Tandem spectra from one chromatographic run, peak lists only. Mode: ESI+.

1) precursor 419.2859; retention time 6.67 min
[417.2623 | 100; 405.3691 | 43; 403.3510 | 91; 385.3489 | 80; 357.2097 | 42; 357.1809 | 70; 337.2333 | 56; 321.1429 | 52; 275.0841 | 44; 263.1187 | 43; 231.1158 | 49; 221.1113 | 50; 207.0878 | 42; 204.0370 | 43; 187.1588 | 50; 187.0363 | 45; 179.1433 | 44; 179.0687 | 41; 152.0601 | 61; 149.0247 | 44; 123.1162 | 45; 119.0493 | 57]

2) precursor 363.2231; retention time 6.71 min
[361.2357 | 100; 361.1959 | 30; 345.2423 | 15; 331.2620 | 15; 287.2068 | 17; 286.3146 | 16; 265.1806 | 20; 234.1389 | 18; 234.1162 | 15; 233.1156 | 37; 229.0720 | 19; 221.1199 | 14; 207.1395 | 14; 193.0846 | 40; 190.1304 | 14; 164.1129 | 13; 159.1103 | 13; 143.0934 | 13; 133.0976 | 20; 119.0820 | 19; 109.0967 | 20; 93.0707 | 13]

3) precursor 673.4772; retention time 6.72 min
[671.4039 | 6; 364.2117 | 10; 363.2140 | 22; 361.2362 | 48; 360.2194 | 30; 359.2161 | 100; 358.2263 | 6; 357.1452 | 8; 341.2125 | 18; 339.1987 | 9; 338.2420 | 8; 337.2333 | 77; 333.2104 | 6; 233.1109 | 12; 229.0795 | 27; 207.0969 | 24; 203.0464 | 7; 193.0835 | 13; 191.0674 | 10; 189.0725 | 6; 159.0350 | 10; 151.0334 | 6]

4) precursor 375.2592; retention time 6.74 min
[373.2271 | 100; 371.2176 | 34; 359.2515 | 35; 353.1958 | 32; 332.2297 | 41; 280.1280 | 34; 255.2081 | 41; 252.1901 | 34; 229.0742 | 34; 227.0611 | 30; 217.0695 | 36; 215.0888 | 42; 209.0947 | 31; 206.1066 | 31; 193.0809 | 34; 181.0557 | 41; 181.0129 | 41; 180.0956 | 37; 173.9968 | 34; 154.9997 | 32; 131.0855 | 31; 106.0704 | 31]

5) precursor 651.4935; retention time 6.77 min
[651.4984 | 2; 649.4473 | 12; 529.2673 | 2; 469.1626 | 2; 372.2196 | 2; 359.2177 | 5; 353.1936 | 3; 340.2039 | 2; 339.2445 | 5; 338.2361 | 25; 337.2348 | 100; 335.1879 | 2; 321.6534 | 2; 320.2194 | 2; 319.2197 | 5; 311.1497 | 2; 248.1182 | 3; 235.1292 | 3; 208.1018 | 10; 207.0983 | 50; 195.0273 | 2; 91.0541 | 2]

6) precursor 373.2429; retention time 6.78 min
[371.1600 | 100; 354.1998 | 47; 353.1929 | 58; 344.1547 | 54; 341.1741 | 64; 335.1865 | 53; 315.6565 | 70; 293.2196 | 51; 293.0662 | 55; 281.1554 | 63; 279.2297 | 52; 260.1349 | 46; 253.0858 | 61; 247.0992 | 88; 246.0679 | 46; 217.0845 | 65; 185.9630 | 62; 165.0522 | 57; 154.9331 | 45; 123.1009 | 54; 122.0894 | 45; 120.0833 | 53]

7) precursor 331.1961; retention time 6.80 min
[329.2513 | 76; 329.2226 | 84; 315.2149 | 66; 307.9636 | 59; 295.2648 | 72; 255.1037 | 63; 244.1392 | 80; 240.9157 | 62; 236.9286 | 61; 217.1638 | 58; 205.0625 | 86; 202.0780 | 100; 201.1313 | 65; 185.1362 | 72; 179.1437 | 73; 165.8716 | 68; 161.1330 | 73; 149.0785 | 58; 139.1077 | 82; 130.0805 | 93; 119.0952 | 72; 115.9537 | 61]

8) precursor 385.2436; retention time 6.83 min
[383.2716 | 61; 383.2142 | 100; 383.0989 | 55; 370.1330 | 58; 344.1724 | 55; 341.2028 | 55; 328.1609 | 63; 302.2474 | 56; 302.1436 | 60; 295.2743 | 63; 288.2338 | 64; 287.1535 | 63; 285.1940 | 65; 257.1448 | 52; 247.0800 | 57; 233.1110 | 67; 228.9483 | 57; 203.0264 | 69; 187.0226 | 69; 165.1286 | 60; 135.0758 | 67; 129.0538 | 63]

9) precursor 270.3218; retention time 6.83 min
[262.0608 | 56; 255.2270 | 62; 248.0884 | 47; 247.1144 | 59; 237.1578 | 48; 229.0748 | 54; 223.2027 | 60; 215.0974 | 67; 214.1061 | 81; 213.8441 | 49; 211.0620 | 100; 209.0514 | 49; 204.1424 | 52; 201.0517 | 54; 195.0351 | 43; 183.0725 | 47; 165.1593 | 60; 145.0162 | 74; 134.9995 | 75; 127.1481 | 63; 123.1117 | 47; 116.9822 | 44]

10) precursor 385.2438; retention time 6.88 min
[383.2157 | 78; 383.1187 | 54; 381.7525 | 46; 345.3885 | 58; 343.1499 | 43; 334.3336 | 41; 317.2245 | 51; 314.1409 | 51; 311.6870 | 40; 285.2210 | 43; 271.3166 | 100; 270.1582 | 54; 270.0568 | 40; 269.7036 | 48; 263.1243 | 46; 238.0845 | 49; 211.1435 | 37; 208.1748 | 38; 185.0529 | 64; 178.0953 | 52; 147.1066 | 51; 137.0935 | 49]

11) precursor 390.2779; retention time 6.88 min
[388.2477 | 85; 377.3167 | 62; 373.1913 | 57; 369.1717 | 76; 367.2288 | 57; 323.0398 | 68; 279.2227 | 76; 247.0363 | 61; 239.0991 | 80; 236.0925 | 82; 229.0690 | 61; 227.0371 | 57; 213.0239 | 66; 197.0477 | 81; 187.0690 | 57; 175.1091 | 84; 165.1262 | 70; 149.0247 | 100; 142.9978 | 54; 128.0317 | 65; 127.8786 | 55; 125.0273 | 68]

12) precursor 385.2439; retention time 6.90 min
[383.2180 | 100; 379.6942 | 37; 325.2184 | 48; 319.1878 | 39; 287.1098 | 42; 285.1269 | 42; 284.9253 | 40; 267.1731 | 42; 263.1769 | 37; 255.1953 | 38; 254.1028 | 40; 233.1153 | 37; 229.0749 | 49; 215.0508 | 37; 203.1711 | 38; 202.0860 | 44; 197.0440 | 46; 195.1051 | 39; 180.1062 | 37; 163.1144 | 42; 155.0889 | 53; 144.9971 | 42]

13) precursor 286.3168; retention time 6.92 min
[284.3312 | 100; 284.2952 | 35; 281.1318 | 42; 272.9133 | 42; 271.1112 | 39; 268.2935 | 40; 268.0329 | 51; 196.0934 | 41; 189.0671 | 62; 188.9686 | 51; 179.0316 | 48; 159.1179 | 52; 157.0260 | 43; 153.0534 | 47; 147.1212 | 44; 135.0829 | 61; 130.9717 | 38; 129.9146 | 42; 107.9771 | 36]

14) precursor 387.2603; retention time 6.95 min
[385.2327 | 100; 373.1452 | 6; 369.2492 | 6; 367.1335 | 7; 356.2475 | 6; 348.9635 | 6; 326.0157 | 7; 307.1078 | 8; 286.3044 | 8; 272.3216 | 6; 263.1240 | 8; 255.9177 | 9; 249.0425 | 7; 243.0887 | 8; 233.1147 | 7; 229.1654 | 7; 229.0720 | 6; 212.8529 | 7; 179.1034 | 8; 135.1129 | 8; 132.0878 | 7; 111.1142 | 7]

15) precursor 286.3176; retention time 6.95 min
[284.3292 | 100; 284.1599 | 68; 268.3000 | 49; 266.1364 | 68; 261.9514 | 60; 255.1286 | 52; 243.0670 | 60; 240.9739 | 49; 227.0521 | 54; 224.8771 | 52; 221.1824 | 48; 220.9487 | 52; 207.0907 | 79; 206.9533 | 56; 181.0745 | 52; 162.1372 | 47; 150.1323 | 48; 147.0777 | 53; 143.0553 | 60; 135.0828 | 55; 134.0623 | 73; 127.1414 | 48]

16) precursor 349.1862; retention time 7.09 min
[347.2616 | 100; 347.2191 | 39; 333.2536 | 37; 331.1460 | 42; 322.8968 | 37; 306.2111 | 57; 305.2107 | 97; 301.2070 | 43; 288.2036 | 37; 265.2118 | 42; 265.1470 | 44; 226.9532 | 44; 223.1512 | 40; 210.9754 | 40; 205.0878 | 42; 189.1218 | 43; 185.1304 | 43; 175.1408 | 38; 163.1060 | 44; 151.1069 | 42; 119.0868 | 42; 107.0855 | 36]

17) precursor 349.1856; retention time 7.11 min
[347.2073 | 50; 347.1406 | 30; 334.2610 | 34; 329.9087 | 40; 323.2189 | 29; 314.9318 | 28; 306.2158 | 49; 305.2094 | 100; 255.2115 | 29; 235.0937 | 29; 212.1074 | 32; 206.1325 | 29; 194.1307 | 34; 181.0907 | 31; 177.1246 | 30; 174.0179 | 30; 152.1167 | 36; 151.1119 | 32; 149.1379 | 29; 130.0871 | 33; 111.0786 | 29; 93.0688 | 30]

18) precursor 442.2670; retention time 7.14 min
[439.2975 | 78; 425.3035 | 79; 407.9062 | 64; 379.8926 | 58; 378.2264 | 79; 373.2303 | 100; 363.8541 | 64; 363.2469 | 60; 359.2107 | 68; 343.3097 | 74; 334.7091 | 65; 317.2002 | 58; 304.1889 | 61; 257.1869 | 75; 252.1210 | 64; 240.1254 | 63; 219.0184 | 60; 211.1492 | 65; 199.0703 | 61; 198.1251 | 99; 191.1034 | 68; 131.0834 | 65]

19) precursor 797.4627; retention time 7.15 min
[797.4512 | 9; 745.7477 | 8; 658.3950 | 7; 597.2895 | 8; 444.2511 | 10; 443.2580 | 31; 442.2576 | 100; 436.3016 | 7; 431.2444 | 7; 429.1844 | 9; 415.3447 | 7; 407.2678 | 7; 379.1327 | 7; 378.2361 | 23; 377.2348 | 27; 373.1612 | 7; 282.1040 | 7; 249.0743 | 8; 211.0683 | 7; 207.1025 | 7; 180.1386 | 8; 158.9624 | 8]

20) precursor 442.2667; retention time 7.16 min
[439.1903 | 18; 424.3154 | 22; 409.2698 | 20; 384.2454 | 24; 378.2371 | 17; 377.2284 | 100; 359.2704 | 17; 340.1524 | 20; 335.1913 | 18; 322.9432 | 21; 318.6725 | 18; 273.1565 | 18; 260.0511 | 19; 241.0790 | 18; 237.1028 | 22; 235.0905 | 16; 203.0634 | 20; 187.1453 | 18; 173.0922 | 21; 157.0957 | 24; 150.0177 | 16; 128.9545 | 20]

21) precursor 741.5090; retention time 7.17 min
[389.2571 | 3; 388.2528 | 10; 387.2495 | 44; 379.2362 | 6; 378.2309 | 24; 377.2296 | 100]

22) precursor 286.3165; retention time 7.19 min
[284.3272 | 100; 283.1306 | 29; 267.9511 | 34; 253.0884 | 21; 251.1733 | 23; 226.9261 | 23; 211.1633 | 24; 205.0250 | 22; 202.9754 | 23; 201.0856 | 18; 165.0264 | 20; 156.0869 | 19; 135.1128 | 28; 107.0668 | 28]

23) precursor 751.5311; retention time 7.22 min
[749.4324 | 9; 630.7901 | 9; 595.7689 | 9; 408.2155 | 9; 403.2964 | 8; 402.3816 | 8; 401.2206 | 15; 389.2586 | 13; 388.2524 | 42; 387.2498 | 100; 378.2291 | 8; 377.2289 | 22; 367.1754 | 9; 363.1363 | 8; 354.9114 | 8; 349.1680 | 8; 263.1253 | 9; 225.0084 | 8; 210.0455 | 8; 203.9265 | 8; 196.0041 | 8; 151.1216 | 12]

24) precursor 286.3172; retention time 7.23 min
[284.7670 | 5; 284.3295 | 100; 284.2874 | 14; 284.2030 | 7; 268.3010 | 6; 267.0849 | 7; 258.9318 | 5; 257.2307 | 7; 252.2688 | 11; 250.0797 | 6; 246.1546 | 6; 244.9320 | 5; 242.8836 | 7; 240.1801 | 7; 220.9293 | 6; 214.1001 | 7; 207.8530 | 7; 158.9193 | 6; 155.0020 | 7; 153.1319 | 8; 149.9005 | 6]

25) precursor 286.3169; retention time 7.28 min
[284.3297 | 100; 284.2920 | 10; 282.1136 | 9; 269.3018 | 10; 240.1219 | 15; 225.1189 | 11; 223.2058 | 11; 220.9382 | 21; 211.0680 | 12; 208.0284 | 10; 201.0999 | 11; 200.0372 | 11; 185.0600 | 8; 171.1417 | 9; 169.0314 | 10; 157.1007 | 16; 144.1046 | 12; 142.8363 | 10; 133.0962 | 9; 129.0562 | 11; 118.1369 | 10; 99.1143 | 12]

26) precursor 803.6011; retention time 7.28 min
[801.4498 | 9; 800.4786 | 8; 753.9054 | 9; 470.8842 | 8; 466.5493 | 9; 442.2539 | 10; 439.3157 | 29; 438.3196 | 8; 431.1653 | 7; 419.2839 | 9; 393.2040 | 8; 388.2561 | 20; 387.2476 | 100; 387.2006 | 8; 379.2252 | 10; 359.2177 | 10; 315.1083 | 7; 237.1090 | 8; 233.1109 | 9; 226.9562 | 8; 217.0490 | 8; 177.0291 | 10]

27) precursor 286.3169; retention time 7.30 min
[284.3290 | 100; 278.0738 | 30; 277.1884 | 24; 269.3024 | 51; 263.0646 | 20; 253.0892 | 26; 251.1204 | 21; 240.9250 | 33; 220.9285 | 28; 199.1126 | 24; 167.0375 | 27; 158.9601 | 21; 152.9355 | 22; 107.0157 | 26]

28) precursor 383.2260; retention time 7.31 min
[365.1990 | 84; 342.9192 | 75; 339.2508 | 70; 335.0408 | 79; 329.2516 | 80; 295.1589 | 93; 283.1984 | 70; 260.1191 | 90; 255.0943 | 74; 252.1054 | 84; 226.0700 | 74; 201.0015 | 74; 187.0695 | 93; 172.1199 | 89; 167.0658 | 70; 153.0881 | 77; 147.1166 | 74; 140.0530 | 92; 137.1032 | 74; 129.0701 | 70; 108.0497 | 97; 97.9982 | 100]

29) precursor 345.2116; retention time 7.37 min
[343.2154 | 93; 327.8868 | 60; 309.2213 | 69; 301.2188 | 100; 299.0517 | 74; 286.3142 | 56; 244.0514 | 77; 242.2018 | 63; 231.1973 | 77; 231.1005 | 67; 225.8898 | 62; 214.9164 | 59; 207.1392 | 56; 203.1398 | 63; 199.1035 | 67; 173.1290 | 77; 169.0830 | 64; 167.0755 | 81; 162.1016 | 75; 158.0724 | 56; 131.0102 | 79; 107.0812 | 73]

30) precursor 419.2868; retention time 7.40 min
[417.2926 | 100; 417.2509 | 37; 416.2896 | 37; 401.3561 | 37; 392.8093 | 36; 383.3290 | 46; 378.3070 | 37; 377.2354 | 46; 374.0068 | 43; 345.2405 | 40; 329.8506 | 42; 319.1274 | 48; 305.2438 | 37; 292.1840 | 41; 283.0436 | 50; 262.9058 | 45; 226.9471 | 39; 209.0746 | 48; 171.1182 | 44; 148.9591 | 43; 122.1002 | 41; 71.0418 | 37]

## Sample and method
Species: Cyanobacteria
Instrument: maXis
Preparation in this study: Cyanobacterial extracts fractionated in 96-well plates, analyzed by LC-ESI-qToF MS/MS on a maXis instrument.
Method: LC-ESI-qToF MS/MS, maXis
Data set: Cyanobacteria
MassIVE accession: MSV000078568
